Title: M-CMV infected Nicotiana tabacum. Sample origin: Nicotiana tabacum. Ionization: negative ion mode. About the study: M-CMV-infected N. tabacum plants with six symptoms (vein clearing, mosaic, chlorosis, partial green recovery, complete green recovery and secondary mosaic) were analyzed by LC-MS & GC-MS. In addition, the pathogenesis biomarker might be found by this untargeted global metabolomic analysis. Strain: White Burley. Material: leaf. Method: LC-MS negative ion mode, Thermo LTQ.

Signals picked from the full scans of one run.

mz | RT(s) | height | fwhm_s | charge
613.4 | 329 | 4.0e3 | 3 | -
368.5 | 329 | 3.2e3 | 3 | -
614.5 | 329 | 3.1e3 | 3 | 1
671.6 | 329 | 2.5e3 | 2 | -
785.7 | 329 | 2.3e3 | 2 | -
424.5 | 329 | 2.1e3 | 11 | -
521.4 | 329 | 1.5e3 | 7 | -
261.4 | 329 | 1.3e3 | 5 | -
116.0 | 329 | 1.2e3 | 7 | -
787.8 | 329 | 1.2e3 | 5 | -
322.5 | 329 | 9.9e2 | 4 | -
797.6 | 330 | 4.6e3 | 9 | 1
248.3 | 330 | 4.0e3 | 2 | -
697.0 | 330 | 3.6e3 | 3 | -
927.6 | 330 | 3.5e3 | 9 | -
343.4 | 330 | 3.4e3 | 5 | -
462.5 | 330 | 2.9e3 | 4 | -
943.4 | 330 | 2.8e3 | 9 | -
651.6 | 330 | 2.7e3 | 7 | -
982.4 | 330 | 2.6e3 | 6 | -
514.4 | 330 | 2.0e3 | 8 | -
636.7 | 330 | 2.0e3 | 3 | -
849.6 | 330 | 2.0e3 | 6 | -
782.8 | 330 | 1.9e3 | 7 | -
479.5 | 330 | 1.6e3 | 5 | -
883.7 | 330 | 1.1e3 | 3 | 1
735.6 | 330 | 3.2e3 | 12 | -
683.2 | 330 | 3.1e3 | 3 | -
758.1 | 330 | 1.9e3 | 8 | -
812.6 | 330 | 1.8e3 | 2 | -
966.0 | 330 | 1.8e3 | 4 | -
863.5 | 331 | 2.6e3 | 4 | 1
547.6 | 331 | 1.9e3 | 3 | -
658.5 | 331 | 1.6e3 | 6 | -
881.7 | 331 | 1.5e3 | 4 | -
524.7 | 331 | 1.5e3 | 4 | -
961.5 | 331 | 1.3e3 | 8 | -
487.3 | 331 | 3.7e3 | 1 | -
865.7 | 331 | 2.2e3 | 7 | -
703.8 | 331 | 1.8e3 | 4 | -
168.1 | 331 | 1.8e3 | 8 | -
571.6 | 331 | 1.7e3 | 5 | -
885.6 | 331 | 1.5e3 | 9 | -
928.6 | 331 | 1.3e3 | 5 | -
391.4 | 331 | 1.3e3 | 8 | -
118.1 | 331 | 1.0e3 | 6 | -
734.8 | 332 | 4.1e3 | 7 | -
859.7 | 332 | 3.5e3 | 4 | -
278.5 | 332 | 2.5e3 | 7 | -
589.6 | 332 | 2.4e3 | 4 | -
361.4 | 332 | 2.2e3 | 6 | -
998.2 | 332 | 2.1e3 | 3 | -
691.6 | 332 | 1.4e3 | 2 | -
901.8 | 332 | 1.3e3 | 4 | 1
933.6 | 332 | 1.1e3 | 3 | -
667.6 | 332 | 4.5e3 | 2 | -
497.5 | 332 | 3.9e3 | 4 | 1
732.7 | 332 | 3.8e3 | 6 | -
810.7 | 332 | 3.3e3 | 5 | -
523.5 | 332 | 3.1e3 | 5 | -
383.5 | 332 | 2.6e3 | 2 | -
385.4 | 332 | 2.3e3 | 2 | -
807.6 | 332 | 2.3e3 | 3 | -
771.0 | 332 | 2.1e3 | 4 | -
125.0 | 332 | 1.9e3 | 3 | -
869.8 | 332 | 1.6e3 | 8 | -
148.1 | 332 | 1.3e3 | 9 | -
449.5 | 332 | 1.1e3 | 7 | -
631.4 | 332 | 1.0e3 | 2 | -
406.6 | 332 | 4.1e3 | 19 | -
362.5 | 332 | 3.0e3 | 3 | -
673.8 | 332 | 2.9e3 | 2 | -
317.1 | 332 | 2.7e3 | 4 | -
802.6 | 332 | 2.3e3 | 12 | -
411.6 | 332 | 1.7e3 | 4 | -
799.5 | 332 | 1.5e3 | 13 | -
310.6 | 332 | 1.2e3 | 3 | -
259.4 | 332 | 1.2e3 | 7 | -
721.0 | 333 | 4.4e3 | 6 | -
808.7 | 333 | 4.3e3 | 7 | -
637.2 | 333 | 3.4e3 | 3 | -
818.3 | 333 | 3.3e3 | 4 | -
815.8 | 333 | 3.3e3 | 2 | -
813.8 | 333 | 2.2e3 | 5 | -
425.6 | 333 | 2.1e3 | 2 | -
552.7 | 333 | 1.8e3 | 7 | -
998.9 | 333 | 1.7e3 | 4 | -
786.5 | 333 | 1.6e3 | 2 | -
189.2 | 333 | 1.5e3 | 6 | -
480.6 | 333 | 1.4e3 | 6 | -
453.5 | 333 | 1.3e3 | 3 | -
451.5 | 333 | 1.3e3 | 8 | -
114.0 | 333 | 1.2e3 | 5 | -
803.8 | 333 | 4.7e3 | 3 | -
846.8 | 333 | 4.3e3 | 5 | -
701.7 | 333 | 3.0e3 | 12 | -
848.5 | 333 | 2.3e3 | 4 | -
141.1 | 333 | 2.3e3 | 3 | -
912.7 | 333 | 2.2e3 | 10 | -
170.2 | 333 | 2.2e3 | 7 | -
932.5 | 333 | 2.1e3 | 3 | -
214.3 | 333 | 1.7e3 | 5 | -
768.7 | 333 | 1.7e3 | 2 | -
250.3 | 333 | 1.6e3 | 7 | -
880.7 | 333 | 1.4e3 | 10 | -
608.9 | 333 | 1.3e3 | 3 | -
487.3 | 334 | 4.8e3 | 1 | -
811.7 | 334 | 3.2e3 | 10 | -
849.3 | 334 | 3.1e3 | 7 | -
537.5 | 334 | 2.8e3 | 6 | -
887.4 | 334 | 2.4e3 | 11 | -
609.5 | 334 | 2.0e3 | 11 | -
956.2 | 334 | 1.7e3 | 6 | -
994.0 | 334 | 1.1e3 | 4 | -
441.5 | 334 | 1.0e3 | 2 | -
687.6 | 334 | 4.5e3 | 6 | -
407.4 | 334 | 2.4e3 | 17 | -
469.5 | 334 | 2.2e3 | 3 | -
439.5 | 334 | 1.4e3 | 6 | -
395.2 | 335 | 4.7e3 | 6 | -
861.6 | 335 | 3.9e3 | 7 | -
686.5 | 335 | 3.7e3 | 3 | -
857.6 | 335 | 1.9e3 | 9 | -
429.3 | 335 | 1.7e3 | 2 | -
650.9 | 335 | 1.6e3 | 5 | -
688.6 | 335 | 4.5e3 | 5 | -
757.6 | 335 | 3.7e3 | 3 | -
321.3 | 335 | 3.5e3 | 3 | -
326.6 | 335 | 3.5e3 | 3 | -
318.8 | 335 | 3.4e3 | 5 | -
845.7 | 335 | 3.1e3 | 11 | -
275.3 | 335 | 1.3e3 | 6 | -
769.6 | 335 | 1.3e3 | 3 | -
942.4 | 335 | 4.1e3 | 15 | -
627.1 | 335 | 3.8e3 | 4 | -
859.3 | 335 | 2.9e3 | 7 | -
863.2 | 335 | 2.8e3 | 1 | -
754.6 | 335 | 2.1e3 | 8 | -
590.7 | 335 | 2.0e3 | 4 | -
691.6 | 335 | 1.9e3 | 5 | -
703.3 | 335 | 1.6e3 | 4 | -
536.7 | 335 | 1.5e3 | 4 | -
627.5 | 336 | 3.2e3 | 3 | -
684.9 | 336 | 3.1e3 | 5 | -
673.5 | 336 | 3.0e3 | 4 | -
825.6 | 336 | 2.8e3 | 8 | -
393.1 | 336 | 2.3e3 | 4 | -
888.4 | 336 | 2.3e3 | 3 | -
144.2 | 336 | 2.1e3 | 7 | -
539.6 | 336 | 2.0e3 | 9 | -
949.5 | 336 | 2.0e3 | 4 | 1
851.7 | 336 | 1.8e3 | 4 | -
549.6 | 336 | 1.4e3 | 10 | -
478.4 | 336 | 1.3e3 | 4 | -
386.6 | 336 | 1.0e3 | 4 | -
876.7 | 336 | 3.9e3 | 11 | 1
606.8 | 336 | 3.6e3 | 25 | -
401.3 | 336 | 3.3e3 | 3 | 1
639.6 | 336 | 3.2e3 | 6 | -
801.6 | 336 | 2.8e3 | 4 | -
836.7 | 336 | 2.1e3 | 5 | -
328.5 | 336 | 2.0e3 | 6 | -
961.6 | 336 | 1.5e3 | 5 | -
84.9 | 336 | 1.2e3 | 9 | -
98.0 | 336 | 1.1e3 | 5 | -
578.1 | 337 | 3.6e3 | 2 | -
860.7 | 337 | 3.4e3 | 6 | -
869.7 | 337 | 3.1e3 | 5 | -
787.7 | 337 | 2.9e3 | 3 | -
358.5 | 337 | 2.8e3 | 6 | -
724.7 | 337 | 2.3e3 | 10 | -
853.7 | 337 | 1.8e3 | 7 | -
906.7 | 337 | 1.5e3 | 3 | -
985.5 | 337 | 1.4e3 | 6 | -
200.2 | 337 | 1.2e3 | 9 | -
251.4 | 337 | 1.1e3 | 8 | -
594.4 | 337 | 1.0e3 | 4 | -
898.9 | 337 | 9.8e2 | 4 | -
942.5 | 337 | 4.5e3 | 11 | -
815.6 | 337 | 3.3e3 | 4 | -
743.7 | 337 | 3.0e3 | 8 | -
953.0 | 337 | 2.9e3 | 3 | -
689.7 | 337 | 2.8e3 | 8 | -
680.8 | 337 | 2.1e3 | 3 | -
567.7 | 337 | 1.2e3 | 4 | -
692.6 | 337 | 1.1e3 | 4 | -
910.5 | 338 | 3.7e3 | 10 | -
666.8 | 338 | 3.4e3 | 17 | -
794.8 | 338 | 3.3e3 | 14 | -
857.9 | 338 | 3.0e3 | 7 | -
563.7 | 338 | 2.5e3 | 7 | -
655.6 | 338 | 2.5e3 | 4 | -
952.5 | 338 | 2.3e3 | 4 | -
907.6 | 338 | 2.1e3 | 4 | -
954.6 | 338 | 1.8e3 | 6 | -
483.5 | 338 | 1.7e3 | 3 | -
387.2 | 338 | 1.4e3 | 4 | -
541.5 | 338 | 1.3e3 | 7 | -
545.7 | 338 | 1.1e3 | 4 | -
887.3 | 338 | 3.6e3 | 7 | -
443.4 | 338 | 3.0e3 | 4 | -
263.4 | 338 | 2.9e3 | 4 | -
740.7 | 338 | 2.5e3 | 7 | -
648.6 | 338 | 2.4e3 | 7 | -
168.2 | 338 | 2.0e3 | 4 | -
420.7 | 338 | 2.0e3 | 10 | -
696.7 | 338 | 1.7e3 | 5 | -
455.4 | 338 | 1.4e3 | 4 | -
469.6 | 338 | 9.6e2 | 2 | -
681.6 | 339 | 3.0e3 | 5 | -
307.4 | 339 | 2.5e3 | 3 | -
540.6 | 339 | 1.5e3 | 5 | -
388.5 | 339 | 1.4e3 | 2 | -
850.5 | 339 | 1.3e3 | 2 | -
519.6 | 339 | 4.6e3 | 6 | -
529.5 | 339 | 3.0e3 | 4 | -
535.3 | 339 | 1.9e3 | 4 | -
222.3 | 339 | 1.8e3 | 3 | -
265.3 | 339 | 1.3e3 | 3 | -
868.6 | 339 | 1.2e3 | 6 | -
747.7 | 340 | 4.3e3 | 11 | -
374.6 | 340 | 4.2e3 | 7 | -
862.3 | 340 | 4.0e3 | 3 | -
856.8 | 340 | 3.2e3 | 5 | -
538.6 | 340 | 2.6e3 | 8 | -
871.6 | 340 | 2.5e3 | 6 | -
855.9 | 340 | 2.3e3 | 4 | -
309.4 | 340 | 1.9e3 | 3 | -
439.3 | 340 | 1.7e3 | 3 | -
951.9 | 340 | 1.6e3 | 7 | -
506.7 | 340 | 1.1e3 | 10 | -
225.2 | 340 | 1.0e3 | 4 | -
462.5 | 340 | 8.6e2 | 3 | -
395.7 | 340 | 4.4e3 | 3 | -
795.5 | 340 | 4.4e3 | 5 | -
796.6 | 340 | 4.3e3 | 13 | -
748.8 | 340 | 3.4e3 | 2 | -
705.6 | 340 | 2.9e3 | 4 | 1
291.4 | 340 | 2.9e3 | 2 | -
553.6 | 340 | 2.9e3 | 6 | -
711.7 | 340 | 2.8e3 | 5 | -
788.9 | 340 | 2.5e3 | 3 | -
921.5 | 340 | 2.5e3 | 3 | -
554.7 | 340 | 2.0e3 | 5 | -
971.6 | 340 | 1.9e3 | 3 | -
869.2 | 340 | 1.9e3 | 9 | -
736.9 | 340 | 1.6e3 | 5 | -
756.7 | 340 | 1.6e3 | 2 | -
252.7 | 340 | 1.4e3 | 3 | -
682.9 | 340 | 4.0e3 | 4 | -
886.9 | 340 | 3.3e3 | 14 | -
657.6 | 340 | 2.4e3 | 4 | -
608.8 | 340 | 2.0e3 | 3 | -
839.1 | 340 | 1.9e3 | 5 | -
649.7 | 340 | 1.8e3 | 6 | -
945.5 | 340 | 1.5e3 | 3 | -
493.6 | 340 | 1.2e3 | 3 | -
613.6 | 341 | 3.6e3 | 2 | -
668.6 | 341 | 3.4e3 | 4 | -
555.7 | 341 | 2.7e3 | 4 | -
739.7 | 341 | 2.5e3 | 6 | -
370.9 | 341 | 2.3e3 | 2 | -
852.6 | 341 | 1.8e3 | 5 | -
643.6 | 341 | 1.6e3 | 4 | -
684.7 | 341 | 1.2e3 | 4 | -
267.4 | 341 | 1.0e3 | 7 | -
977.7 | 341 | 1.0e3 | 4 | -
656.9 | 341 | 3.5e3 | 9 | -
580.4 | 341 | 3.2e3 | 3 | -
189.1 | 341 | 1.5e3 | 5 | -
431.6 | 341 | 1.4e3 | 2 | -
825.7 | 341 | 1.2e3 | 5 | -
611.5 | 341 | 9.4e2 | 12 | -
975.4 | 341 | 9.3e2 | 6 | -
817.5 | 342 | 4.7e3 | 12 | -
460.7 | 342 | 4.3e3 | 12 | -
730.9 | 342 | 2.7e3 | 8 | -
848.5 | 342 | 2.4e3 | 2 | -
822.1 | 342 | 2.0e3 | 3 | -
385.0 | 342 | 2.0e3 | 3 | -
453.5 | 342 | 1.6e3 | 4 | -
182.2 | 342 | 1.6e3 | 3 | -
983.6 | 342 | 1.5e3 | 4 | -
148.2 | 342 | 1.3e3 | 4 | -
867.0 | 342 | 1.2e3 | 4 | -
355.3 | 342 | 1.1e3 | 3 | -
862.7 | 342 | 4.1e3 | 2 | -
399.2 | 342 | 2.8e3 | 5 | -
861.8 | 342 | 2.8e3 | 6 | -
885.7 | 342 | 2.1e3 | 5 | -
354.2 | 342 | 1.8e3 | 4 | -
391.4 | 342 | 1.4e3 | 6 | -
803.4 | 342 | 1.1e3 | 3 | -
372.7 | 343 | 4.1e3 | 4 | -
415.5 | 343 | 4.0e3 | 3 | -
814.7 | 343 | 3.4e3 | 4 | -
670.8 | 343 | 2.0e3 | 6 | -
964.4 | 343 | 1.4e3 | 9 | -
621.6 | 343 | 1.3e3 | 2 | -
962.4 | 343 | 1.2e3 | 3 | -
769.7 | 343 | 1.2e3 | 2 | -
904.8 | 343 | 1.1e3 | 3 | -
527.6 | 343 | 4.0e3 | 2 | -
870.7 | 343 | 3.3e3 | 7 | -
879.5 | 343 | 2.2e3 | 5 | -
965.7 | 343 | 1.9e3 | 4 | -
456.6 | 343 | 1.8e3 | 4 | -
914.3 | 343 | 1.5e3 | 4 | -
441.7 | 343 | 1.4e3 | 7 | -
162.2 | 343 | 1.2e3 | 4 | -
299.6 | 343 | 8.4e2 | 2 | -
784.7 | 343 | 7.2e2 | 5 | -
443.5 | 343 | 4.7e3 | 2 | -
910.1 | 343 | 3.7e3 | 4 | -
264.3 | 343 | 3.1e3 | 5 | -
535.1 | 343 | 2.6e3 | 3 | -
863.6 | 343 | 2.0e3 | 7 | -
970.6 | 343 | 1.7e3 | 14 | -
897.7 | 343 | 1.5e3 | 3 | -
944.0 | 343 | 1.5e3 | 4 | -
878.5 | 343 | 1.2e3 | 5 | -
883.4 | 343 | 6.3e2 | 2 | -
766.6 | 344 | 4.8e3 | 2 | -
725.5 | 344 | 4.5e3 | 4 | -
591.7 | 344 | 3.3e3 | 4 | 1
594.6 | 344 | 2.2e3 | 3 | -
439.7 | 344 | 1.4e3 | 5 | -
235.4 | 344 | 1.4e3 | 6 | -
377.5 | 344 | 8.3e2 | 3 | -
648.8 | 344 | 4.8e3 | 3 | -
696.8 | 344 | 4.6e3 | 4 | -
633.9 | 344 | 3.8e3 | 8 | -
265.2 | 344 | 2.5e3 | 2 | -
362.6 | 344 | 2.5e3 | 2 | -
693.4 | 344 | 2.2e3 | 2 | -
150.1 | 344 | 1.9e3 | 19 | -
505.5 | 344 | 1.9e3 | 4 | -
736.0 | 344 | 1.8e3 | 3 | -
479.4 | 344 | 1.6e3 | 3 | -
951.7 | 344 | 1.6e3 | 7 | -
232.2 | 344 | 1.5e3 | 21 | -
170.1 | 344 | 1.5e3 | 2 | -
710.4 | 345 | 4.7e3 | 2 | -
387.5 | 345 | 3.8e3 | 3 | -
351.5 | 345 | 3.6e3 | 3 | -
698.3 | 345 | 3.0e3 | 3 | -
399.6 | 345 | 3.0e3 | 4 | -
959.1 | 345 | 2.7e3 | 3 | -
118.1 | 345 | 1.6e3 | 4 | -
489.3 | 345 | 1.5e3 | 3 | -
645.1 | 345 | 4.7e3 | 2 | -
448.6 | 345 | 4.4e3 | 19 | 1
233.3 | 345 | 3.1e3 | 7 | -
461.6 | 345 | 2.9e3 | 17 | 1
945.8 | 345 | 2.0e3 | 4 | -
259.3 | 345 | 1.8e3 | 2 | -
225.3 | 345 | 1.6e3 | 6 | -
827.6 | 345 | 1.5e3 | 3 | -
313.5 | 345 | 1.5e3 | 9 | -
770.9 | 345 | 1.4e3 | 6 | -
971.5 | 345 | 1.4e3 | 6 | -
860.4 | 345 | 4.2e3 | 8 | -
644.0 | 345 | 2.0e3 | 4 | -
888.7 | 345 | 1.9e3 | 9 | -
578.4 | 345 | 1.8e3 | 3 | -
967.7 | 345 | 1.3e3 | 7 | -
987.6 | 345 | 1.0e3 | 2 | -
228.3 | 345 | 8.5e2 | 4 | -
616.4 | 346 | 3.1e3 | 2 | -
854.8 | 346 | 2.9e3 | 3 | -
539.6 | 346 | 2.9e3 | 2 | -
397.4 | 346 | 2.7e3 | 3 | -
308.5 | 346 | 2.3e3 | 3 | -
453.5 | 346 | 2.0e3 | 3 | -
640.4 | 346 | 1.9e3 | 4 | -
871.9 | 346 | 1.8e3 | 7 | -
801.5 | 346 | 1.7e3 | 7 | -
426.8 | 346 | 1.1e3 | 4 | -
614.8 | 346 | 4.4e3 | 3 | -
615.5 | 346 | 3.5e3 | 2 | -
853.6 | 346 | 2.4e3 | 5 | -
921.5 | 346 | 2.1e3 | 3 | -
299.4 | 346 | 1.3e3 | 4 | -
197.2 | 346 | 9.7e2 | 4 | -
598.8 | 347 | 3.1e3 | 3 | -
806.8 | 347 | 2.3e3 | 7 | -
628.7 | 347 | 2.3e3 | 3 | -
541.5 | 347 | 2.3e3 | 7 | -
596.5 | 347 | 2.2e3 | 18 | 1
657.5 | 347 | 2.1e3 | 14 | -
892.8 | 347 | 1.9e3 | 5 | -
984.5 | 347 | 1.5e3 | 4 | -
450.6 | 347 | 7.4e2 | 6 | -
811.6 | 347 | 4.8e3 | 4 | 1
669.5 | 347 | 4.3e3 | 10 | -
314.3 | 347 | 3.1e3 | 5 | -
708.8 | 347 | 2.4e3 | 8 | -
327.4 | 347 | 2.1e3 | 4 | -
995.3 | 347 | 2.0e3 | 2 | -
392.9 | 347 | 1.7e3 | 2 | -
